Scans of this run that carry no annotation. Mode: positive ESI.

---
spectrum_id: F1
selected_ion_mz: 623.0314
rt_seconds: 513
x: [269.9229, 287.9357, 289.9306, 291.9267, 307.2125, 309.9397, 329.9464, 331.9449, 337.1670, 338.1740, 339.1824, 351.9490, 353.9475, 355.1794, 373.9572, 393.9620, 413.9736, 415.9670, 455.9818, 457.9778, 475.9882, 477.9848, 478.9841, 540.0041, 541.0057, 558.0142, 623.0317]
height: [4, 4, 4, 4, 4, 3, 4, 8, 4, 8, 7, 7, 5, 7, 4, 15, 10, 9, 12, 6, 17, 30, 4, 80, 9, 22, 100]

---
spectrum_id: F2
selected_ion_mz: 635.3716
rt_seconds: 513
x: [321.1712, 322.1753, 323.1792, 337.1675, 338.1747, 339.1810, 355.1776, 633.1486, 635.3758]
height: [100, 20, 5, 33, 11, 11, 4, 12, 7]

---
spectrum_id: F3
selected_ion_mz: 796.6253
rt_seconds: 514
x: [104.0754, 132.0749, 184.0520, 185.0548, 796.6243]
height: [9, 4, 100, 6, 8]

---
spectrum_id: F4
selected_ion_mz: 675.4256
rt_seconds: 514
x: [161.0697, 163.0498, 175.0876, 191.0856, 231.1187, 232.1263, 327.1830, 339.1822, 340.1946, 341.1984, 343.1784, 343.2132, 353.1650, 355.1788, 356.1815, 357.1895, 371.1738, 372.1805, 373.1880, 389.1835, 449.2614, 450.2651, 503.3117, 529.5183, 530.5261, 547.5280, 548.5356, 657.4107, 658.4229, 672.4021, 672.4395, 673.4344, 675.4294]
height: [7, 8, 14, 4, 7, 25, 10, 10, 5, 8, 15, 5, 4, 100, 27, 6, 20, 6, 9, 5, 30, 9, 4, 10, 8, 9, 9, 9, 6, 5, 5, 17, 31]

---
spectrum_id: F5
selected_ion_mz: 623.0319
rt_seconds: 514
x: [289.9327, 331.9431, 337.1656, 338.1731, 339.1811, 351.9521, 353.9508, 355.1788, 393.9633, 413.9697, 415.9650, 455.9834, 457.9840, 475.9893, 477.9858, 478.9840, 540.0048, 541.0068, 558.0149, 559.0173, 623.0317]
height: [4, 9, 4, 7, 7, 8, 5, 7, 16, 12, 10, 17, 5, 17, 34, 5, 85, 10, 28, 4, 100]

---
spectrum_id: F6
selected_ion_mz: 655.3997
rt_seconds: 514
x: [84.9936, 133.0719, 243.1190, 262.2384, 297.1740, 309.1313, 314.1992, 323.1488, 323.1872, 325.1306, 325.1670, 337.1667, 338.1743, 339.1525, 339.1833, 339.2419, 340.1915, 341.1974, 342.1971, 343.1800, 343.2192, 353.1632, 354.1691, 355.1789, 356.2118, 357.1968, 357.2192, 371.1740, 373.1895, 377.1199, 516.5161, 534.4868, 652.5572, 653.4066, 653.5515, 655.3987]
height: [25, 10, 15, 17, 18, 21, 11, 10, 42, 17, 11, 29, 31, 17, 53, 18, 10, 48, 11, 12, 14, 33, 47, 88, 71, 23, 23, 58, 19, 11, 10, 15, 26, 29, 13, 100]

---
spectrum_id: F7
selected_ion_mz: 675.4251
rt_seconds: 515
x: [151.0475, 161.0694, 163.0492, 175.0886, 231.1189, 232.1277, 233.1318, 249.1303, 262.2386, 263.2444, 301.1643, 317.1991, 327.1837, 328.1880, 339.1837, 340.1893, 341.1975, 343.1817, 355.1776, 356.1820, 357.1909, 369.1589, 371.1744, 372.1823, 373.1880, 449.2611, 450.2643, 503.3123, 529.5170, 530.5284, 547.5272, 548.5369, 657.4137, 672.4319, 673.4420, 675.4285]
height: [4, 7, 8, 16, 7, 21, 6, 5, 7, 4, 4, 9, 8, 4, 10, 13, 6, 10, 100, 23, 12, 4, 18, 4, 8, 28, 9, 4, 8, 6, 9, 7, 6, 7, 18, 24]

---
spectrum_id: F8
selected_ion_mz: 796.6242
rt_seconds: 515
x: [104.0755, 132.0748, 184.0518, 185.0554, 796.6238]
height: [11, 5, 100, 7, 8]

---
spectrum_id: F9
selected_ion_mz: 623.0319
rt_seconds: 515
x: [289.9303, 331.9436, 338.1750, 339.1817, 351.9503, 353.9437, 355.1779, 393.9633, 395.9597, 413.9686, 415.9655, 455.9821, 457.9808, 475.9882, 477.9843, 540.0056, 541.0074, 558.0140, 623.0311]
height: [4, 8, 9, 6, 4, 3, 4, 16, 4, 10, 11, 14, 4, 16, 25, 71, 8, 22, 100]

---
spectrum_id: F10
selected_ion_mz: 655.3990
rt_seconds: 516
x: [84.9941, 133.0731, 145.0772, 159.0917, 161.1093, 163.0506, 175.0886, 297.1709, 317.2007, 323.1873, 325.1294, 325.2020, 327.1505, 337.1664, 338.1753, 339.1815, 339.2418, 340.1855, 341.1970, 343.1772, 343.2149, 353.1630, 354.1696, 355.1772, 356.2126, 357.1974, 371.1723, 372.1781, 373.1862, 516.4694, 534.4841, 637.4053, 652.4313, 652.5505, 653.4162, 655.3983]
height: [16, 7, 7, 6, 6, 9, 10, 8, 9, 10, 7, 6, 6, 16, 19, 48, 10, 11, 19, 6, 8, 7, 10, 53, 37, 14, 40, 10, 7, 8, 11, 8, 8, 11, 23, 100]

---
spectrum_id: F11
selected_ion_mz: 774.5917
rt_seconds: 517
x: [104.0757, 132.0746, 184.0515, 185.0547, 774.5905]
height: [20, 9, 58, 3, 100]

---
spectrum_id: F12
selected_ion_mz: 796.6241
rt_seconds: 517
x: [104.0755, 132.0741, 184.0518, 185.0556, 796.6252]
height: [10, 5, 100, 6, 8]

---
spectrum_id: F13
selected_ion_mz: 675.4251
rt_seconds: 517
x: [119.0577, 161.0701, 163.0504, 175.0892, 249.1256, 263.2423, 264.2533, 271.1146, 299.1505, 301.1675, 308.2846, 315.1871, 317.2005, 339.1832, 340.1871, 341.1969, 343.1786, 343.2175, 355.1779, 356.1808, 357.1912, 369.1591, 371.1783, 372.1740, 373.1920, 389.1851, 507.2648, 508.2715, 529.5190, 530.5186, 547.5260, 548.5438, 657.4183, 672.4460, 673.4390, 675.4321]
height: [12, 16, 12, 14, 14, 20, 18, 13, 15, 13, 16, 12, 22, 47, 23, 19, 12, 16, 100, 44, 37, 14, 32, 22, 29, 12, 17, 13, 24, 21, 34, 17, 17, 59, 67, 81]

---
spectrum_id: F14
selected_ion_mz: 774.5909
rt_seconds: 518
x: [104.0757, 132.0745, 184.0516, 185.0558, 774.5902]
height: [15, 8, 52, 3, 100]

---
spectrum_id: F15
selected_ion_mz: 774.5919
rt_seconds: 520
x: [104.0760, 132.0745, 184.0517, 185.0547, 333.2321, 774.5909]
height: [21, 7, 58, 3, 4, 100]

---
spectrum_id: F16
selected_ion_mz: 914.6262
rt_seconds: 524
x: [81.0349, 104.0761, 109.0699, 179.1574, 245.2085, 257.2113, 258.2154, 274.2400, 275.2236, 276.2263, 280.2497, 281.2526, 292.2501, 376.3117, 377.3176, 394.3238, 395.3246, 510.3894, 536.4777, 537.4816, 554.4910, 555.4949, 556.5033, 572.5024, 573.5046, 639.2825, 734.5580, 735.5627, 885.5567, 896.6093, 897.6215, 910.5735, 910.7197, 911.5743, 911.7210, 912.7259]
height: [10, 16, 13, 17, 11, 100, 23, 38, 47, 10, 86, 16, 17, 36, 12, 51, 13, 11, 25, 11, 75, 39, 18, 99, 40, 14, 31, 12, 10, 26, 16, 11, 20, 18, 26, 11]

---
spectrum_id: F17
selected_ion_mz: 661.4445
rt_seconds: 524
x: [175.0905, 179.0812, 180.0839, 261.1344, 262.2381, 263.2413, 278.2321, 296.2456, 301.1674, 313.1993, 325.1289, 325.2037, 327.2176, 329.1953, 331.1417, 339.1807, 340.1869, 341.1968, 345.2269, 355.1785, 356.1807, 357.1934, 358.1950, 359.2119, 371.1704, 373.1865, 486.4643, 516.4742, 517.4760, 534.4856, 535.4924, 640.4250, 641.4272, 658.4277, 659.4268, 661.4406]
height: [9, 49, 9, 14, 69, 10, 11, 15, 11, 10, 11, 16, 11, 9, 13, 46, 10, 12, 16, 71, 19, 48, 22, 15, 10, 14, 16, 69, 32, 100, 30, 17, 13, 39, 69, 40]

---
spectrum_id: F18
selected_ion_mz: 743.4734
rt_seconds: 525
x: [184.0515, 185.0539, 313.2633, 491.2574, 492.2613, 493.2754, 494.2764, 495.2881, 743.4725]
height: [53, 3, 3, 15, 4, 11, 3, 3, 100]

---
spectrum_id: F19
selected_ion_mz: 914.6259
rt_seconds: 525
x: [81.0346, 104.0766, 123.0886, 179.1604, 184.0514, 257.2116, 274.2392, 275.2265, 280.2492, 281.2535, 292.2505, 376.3123, 394.3240, 510.3880, 536.4832, 554.4926, 555.4946, 572.5020, 573.5076, 579.2620, 639.2831, 640.2791, 734.5571, 735.5604, 743.4699, 744.4750, 885.5596, 886.5580, 896.6180, 897.6229, 910.5497, 910.7233, 911.5680, 911.7184, 912.5634, 912.7254]
height: [12, 40, 12, 15, 20, 100, 49, 19, 83, 18, 17, 29, 51, 29, 27, 74, 34, 61, 33, 22, 35, 14, 23, 13, 20, 12, 27, 19, 16, 14, 20, 53, 33, 75, 19, 41]

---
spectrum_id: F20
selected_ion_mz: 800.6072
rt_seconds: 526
x: [104.0757, 132.0739, 184.0521, 185.0552, 797.6306, 798.6331, 800.6072]
height: [19, 9, 70, 10, 5, 3, 100]

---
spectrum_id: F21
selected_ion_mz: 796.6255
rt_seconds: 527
x: [104.0757, 184.0518, 185.0551, 796.6238]
height: [7, 100, 6, 8]

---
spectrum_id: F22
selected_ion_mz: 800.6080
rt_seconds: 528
x: [104.0758, 132.0743, 184.0516, 185.0547, 797.6268, 800.6066]
height: [21, 10, 93, 11, 6, 100]

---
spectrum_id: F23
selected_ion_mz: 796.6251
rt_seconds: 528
x: [104.0759, 184.0519, 185.0552, 796.6234]
height: [5, 100, 6, 8]

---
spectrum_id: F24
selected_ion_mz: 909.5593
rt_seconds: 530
x: [104.0751, 313.2626, 497.3042, 653.3161, 654.3179, 655.3179, 659.3615, 660.3650, 661.3633, 747.5063, 851.5552, 907.5927, 907.6295, 909.5596]
height: [1, 1, 1, 2, 1, 1, 7, 2, 1, 1, 1, 1, 1, 100]

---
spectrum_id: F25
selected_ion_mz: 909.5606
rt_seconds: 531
x: [104.0750, 132.0753, 184.0510, 207.9801, 297.1219, 313.1693, 313.2636, 315.1813, 333.1961, 339.1823, 343.1718, 347.0854, 577.3748, 653.3161, 653.5491, 654.3137, 655.3238, 659.3644, 660.3632, 679.4731, 681.5163, 747.5041, 748.5117, 851.5569, 852.5609, 892.6050, 905.6025, 905.7809, 906.6068, 906.6649, 906.8126, 907.4871, 907.5864, 907.7016, 907.8049, 909.5593]
height: [2, 1, 2, 1, 1, 1, 2, 1, 1, 1, 1, 1, 1, 3, 1, 1, 1, 7, 3, 1, 1, 1, 1, 1, 1, 1, 1, 1, 1, 1, 1, 1, 1, 1, 1, 100]

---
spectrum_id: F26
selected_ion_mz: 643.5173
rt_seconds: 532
x: [256.2467, 262.2383, 263.2411, 264.2521, 280.2499, 281.2535, 325.2024, 334.2991, 339.1826, 355.1785, 356.1854, 357.1907, 500.4791, 501.4841, 502.4901, 518.4910, 519.4927, 520.5000, 521.5054, 522.5192, 625.5029, 640.4188, 640.5143, 641.4228, 641.5176, 643.5135]
height: [5, 67, 15, 5, 28, 4, 16, 5, 24, 11, 5, 4, 88, 35, 14, 100, 37, 17, 5, 7, 4, 8, 12, 19, 6, 6]

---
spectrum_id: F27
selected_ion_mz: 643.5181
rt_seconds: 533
x: [262.2386, 263.2420, 280.2498, 281.2530, 325.2019, 339.1831, 355.1782, 500.4798, 501.4831, 502.4882, 518.4900, 519.4936, 520.5004, 625.5052, 640.5183, 641.4206]
height: [63, 13, 21, 4, 5, 7, 5, 98, 34, 11, 100, 39, 11, 6, 4, 9]

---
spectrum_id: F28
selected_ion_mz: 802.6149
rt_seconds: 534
x: [104.0757, 132.0745, 184.0523, 185.0547, 800.6069, 802.6149]
height: [18, 7, 16, 4, 100, 15]

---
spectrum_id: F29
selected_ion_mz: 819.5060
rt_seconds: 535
x: [86.0620, 104.0757, 146.9566, 147.0912, 184.0517, 517.2756, 518.2786, 543.2886, 544.2990, 613.5533, 614.5591, 635.5369, 636.5381, 759.5344, 760.5364, 761.5396, 763.5143, 798.5880, 799.5934, 815.6334, 816.6063, 817.6085, 819.5070]
height: [1, 2, 10, 1, 11, 18, 6, 9, 2, 4, 2, 9, 3, 32, 13, 3, 2, 2, 2, 2, 9, 5, 100]

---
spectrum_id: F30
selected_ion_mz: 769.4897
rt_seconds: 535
x: [184.0518, 185.0567, 493.2746, 494.2788, 517.2747, 518.2772, 625.5190, 626.5246, 769.4887]
height: [81, 4, 12, 3, 14, 6, 13, 8, 100]

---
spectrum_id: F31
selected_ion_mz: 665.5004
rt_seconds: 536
x: [129.9747, 147.9882, 300.2753, 329.1035, 357.0992, 389.1246, 500.4784, 538.5171, 539.5201, 540.4730, 541.4758, 542.4799, 558.4844, 559.4866, 560.4851, 663.4587, 665.4993]
height: [15, 78, 6, 15, 17, 11, 4, 14, 5, 89, 32, 8, 99, 34, 7, 5, 100]

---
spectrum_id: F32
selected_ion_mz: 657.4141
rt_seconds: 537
x: [84.9942, 262.2386, 325.1309, 325.2037, 338.1730, 339.1806, 339.2404, 341.1981, 355.1770, 356.1850, 371.1745, 372.1811, 373.1819, 516.4761, 641.4352, 654.3882, 654.4417, 654.5681, 655.4036, 655.5707, 657.4139]
height: [5, 2, 2, 2, 2, 7, 3, 4, 9, 2, 43, 10, 3, 3, 3, 6, 5, 28, 8, 11, 100]

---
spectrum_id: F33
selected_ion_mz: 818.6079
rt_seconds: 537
x: [86.0628, 104.0754, 132.0741, 146.9561, 184.0518, 613.5571, 614.5587, 635.5361, 636.5405, 637.5435, 687.4805, 759.5328, 760.5383, 761.5405, 763.5161, 798.5897, 799.5928, 814.6177, 815.6296, 816.6015, 818.6076]
height: [6, 9, 7, 24, 29, 13, 6, 27, 15, 4, 5, 100, 61, 11, 5, 21, 10, 5, 15, 52, 81]

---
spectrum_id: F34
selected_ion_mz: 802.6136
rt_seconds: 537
x: [104.0757, 132.0743, 184.0520, 800.6077, 802.6154]
height: [17, 7, 18, 100, 15]

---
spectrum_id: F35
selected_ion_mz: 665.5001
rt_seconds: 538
x: [129.9757, 147.9878, 165.0679, 300.2750, 333.1954, 538.5148, 539.5206, 540.4727, 541.4780, 542.4832, 558.4850, 559.4869, 560.4937, 665.4990]
height: [16, 92, 4, 5, 5, 12, 4, 90, 37, 6, 93, 38, 6, 100]

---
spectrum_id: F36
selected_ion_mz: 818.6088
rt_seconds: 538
x: [85.0663, 86.0622, 104.0753, 132.0747, 146.9567, 184.0513, 491.2617, 569.3060, 613.5537, 614.5587, 635.5388, 636.5391, 687.4838, 759.5330, 760.5365, 761.5362, 763.5179, 798.5858, 799.5963, 800.5969, 815.6234, 816.6011, 818.6056]
height: [5, 7, 5, 5, 23, 25, 7, 7, 13, 7, 32, 16, 5, 100, 48, 14, 7, 16, 11, 4, 16, 54, 76]

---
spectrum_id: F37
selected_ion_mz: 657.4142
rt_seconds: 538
x: [84.9936, 107.0540, 109.0705, 175.0879, 189.1072, 239.2197, 311.1484, 323.1861, 325.1301, 325.2016, 326.1359, 327.1396, 338.1725, 339.1487, 339.1834, 339.2434, 340.1538, 341.1983, 353.1644, 354.1712, 355.1786, 356.1812, 357.1931, 371.1734, 372.1799, 373.1895, 389.1859, 516.4708, 534.4851, 641.4409, 654.3862, 654.5663, 655.4028, 655.4409, 655.5700, 657.4169]
height: [14, 6, 5, 5, 5, 5, 15, 7, 33, 7, 9, 6, 5, 6, 16, 11, 5, 11, 5, 5, 44, 10, 15, 32, 12, 7, 7, 9, 9, 7, 32, 100, 26, 24, 50, 96]

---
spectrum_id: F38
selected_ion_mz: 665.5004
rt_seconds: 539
x: [129.9756, 147.9880, 500.4778, 538.5199, 539.5231, 540.4724, 541.4767, 542.4817, 558.4839, 559.4887, 560.4916, 663.4468, 665.5009]
height: [17, 100, 4, 14, 4, 80, 35, 6, 92, 33, 7, 4, 97]

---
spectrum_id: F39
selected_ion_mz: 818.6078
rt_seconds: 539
x: [86.0615, 104.0755, 146.9568, 184.0520, 613.5526, 614.5594, 635.5385, 636.5420, 687.4872, 759.5325, 760.5353, 761.5427, 763.5203, 798.5893, 799.5974, 815.6283, 816.6039, 818.6063]
height: [8, 11, 24, 25, 16, 7, 33, 13, 4, 100, 45, 16, 6, 16, 13, 12, 64, 77]

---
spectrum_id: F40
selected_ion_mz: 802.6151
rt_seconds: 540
x: [104.0756, 132.0744, 184.0517, 800.6070, 802.6146]
height: [16, 6, 21, 100, 15]

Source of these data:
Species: Sarcophyton glaucum
Mass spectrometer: maXis
Extract: dichloromethane-methanol (1:1)
Material: soft coral tissue, dried
Latitude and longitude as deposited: 7.54 N, 134.47 E
Method: C18 reverse phase, ESI positive, maXis
Genotype: clade D
Title: Sarcophyton coral samples from Palau
Accession: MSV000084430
